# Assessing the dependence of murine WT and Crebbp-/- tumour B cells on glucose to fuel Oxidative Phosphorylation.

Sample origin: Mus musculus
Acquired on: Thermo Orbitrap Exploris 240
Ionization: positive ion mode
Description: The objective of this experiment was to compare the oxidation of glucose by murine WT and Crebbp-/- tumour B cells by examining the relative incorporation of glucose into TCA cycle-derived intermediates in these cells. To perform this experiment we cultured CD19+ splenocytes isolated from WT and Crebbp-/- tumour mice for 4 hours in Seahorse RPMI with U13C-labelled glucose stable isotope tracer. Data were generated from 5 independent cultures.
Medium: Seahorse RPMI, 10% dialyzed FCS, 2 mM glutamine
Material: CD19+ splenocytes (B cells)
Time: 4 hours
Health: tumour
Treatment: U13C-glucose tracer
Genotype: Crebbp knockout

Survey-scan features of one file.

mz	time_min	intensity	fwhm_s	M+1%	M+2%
418.857	9.21	5.7e4	15	-	-
650.761	9.21	5.5e4	17	-	-
507.918	9.22	1.1e5	10	-	-
409.941	9.22	8.3e4	9	-	-
294.938	9.22	8.1e4	10	-	-
418.865	9.22	6.3e4	12	-	-
311.965	9.22	6.2e4	11	-	-
400.901	9.24	1.2e5	13	-	-
120.966	9.24	6.7e4	34	-	-
433.887	9.27	5.6e5	15	-	-
279.686	9.27	1.1e5	11	39	-
629.841	9.27	9.3e4	19	-	-
540.834	9.27	8.2e4	19	-	-
476.827	9.27	5.5e4	31	-	-
658.742	9.27	5.3e4	16	-	-
438.843	9.29	7.0e5	21	-	-
336.894	9.29	5.7e5	25	-	-
514.838	9.29	2.0e5	18	-	-
531.864	9.29	1.7e5	17	-	-
654.771	9.29	1.5e5	21	-	-
414.897	9.29	9.8e4	23	-	-
417.860	9.29	9.3e4	14	-	-
556.794	9.29	9.3e4	16	-	-
95.061	9.30	8.9e5	9	-	-
353.921	9.30	1.6e5	27	-	-
573.820	9.30	1.1e5	19	-	-
578.776	9.30	7.8e4	24	-	-
218.943	9.30	7.7e4	21	-	-
627.949	9.32	1.4e5	20	-	-
626.816	9.32	1.1e5	23	-	-
460.825	9.33	1.2e5	22	-	-
528.839	9.35	2.7e5	27	-	-
414.884	9.36	1.6e5	32	-	-
329.076	9.36	6.3e4	11	-	-
447.068	9.38	7.9e5	7	13	4
324.059	9.38	2.3e5	16	14	-
452.085	9.38	2.1e5	7	17	-
631.150	9.39	1.5e5	7	22	-
640.180	9.39	9.4e4	8	-	-
536.819	9.39	6.8e4	20	-	-
649.930	9.41	8.8e4	20	-	-
98.071	9.42	2.9e5	4	-	-
103.087	9.42	1.5e5	4	-	-
676.753	9.42	7.8e4	14	-	-
634.797	9.42	6.5e4	22	-	-
430.862	9.44	4.7e5	34	-	-
315.123	9.44	5.9e4	50	-	-
74.096	9.46	2.7e5	17	-	-
332.885	9.46	1.5e5	33	-	-
373.912	9.47	1.6e5	38	-	-
472.818	9.49	6.9e4	19	-	-
570.795	9.50	1.3e5	25	-	-
550.821	9.50	8.8e4	27	-	-
396.861	9.50	6.5e4	21	-	-
436.879	9.50	5.7e4	18	-	-
98.071	9.52	4.6e5	5	-	-
358.876	9.52	2.3e5	30	-	-
85.076	9.52	1.9e5	4	-	-
103.087	9.52	1.6e5	4	-	-
648.798	9.52	9.2e4	25	-	-
180.102	9.53	5.6e4	16	-	-
452.844	9.55	1.3e5	27	-	-
338.902	9.55	6.8e4	27	-	-
641.950	9.55	6.2e4	22	-	-
595.126	9.58	5.6e5	7	12	10
405.010	9.58	3.2e5	14	16	12
595.065	9.58	1.7e5	8	-	-
332.054	9.58	1.4e5	24	-	-
590.109	9.59	6.6e5	8	14	23
600.081	9.59	1.7e5	7	-	-
676.076	9.59	1.1e5	6	-	-
589.106	9.59	9.1e4	7	-	-
587.099	9.59	8.5e4	8	-	-
573.083	9.59	6.6e4	6	-	-
410.026	9.61	2.5e5	14	13	-
671.060	9.61	1.1e5	7	-	-
594.123	9.61	9.1e4	9	-	-
291.130	9.63	1.9e5	7	-	-
380.858	9.63	1.1e5	47	-	-
275.935	9.64	2.0e5	99	-	-
354.867	9.64	1.0e5	17	-	-
569.964	9.64	7.0e4	21	-	-
478.835	9.66	1.0e5	23	-	-
416.873	9.66	6.0e4	29	-	-
240.925	9.67	1.1e5	25	-	-
186.016	9.67	6.3e4	8	-	-
194.085	9.69	8.1e5	11	-	-
212.088	9.72	4.2e5	7	-	-
427.053	9.72	2.9e5	12	15	-
426.991	9.72	9.8e4	10	-	-
432.008	9.72	8.9e4	9	-	-
422.036	9.73	3.2e5	12	11	12
364.065	9.73	3.2e5	9	13	-
386.047	9.73	6.0e4	8	-	-
258.663	9.75	9.8e4	15	30	-
369.082	9.75	9.7e4	9	-	-
194.085	9.76	1.0e6	6	-	-
706.083	9.76	1.3e5	32	-	-
706.369	9.76	1.2e5	17	-	-
262.051	9.76	6.9e4	57	-	-
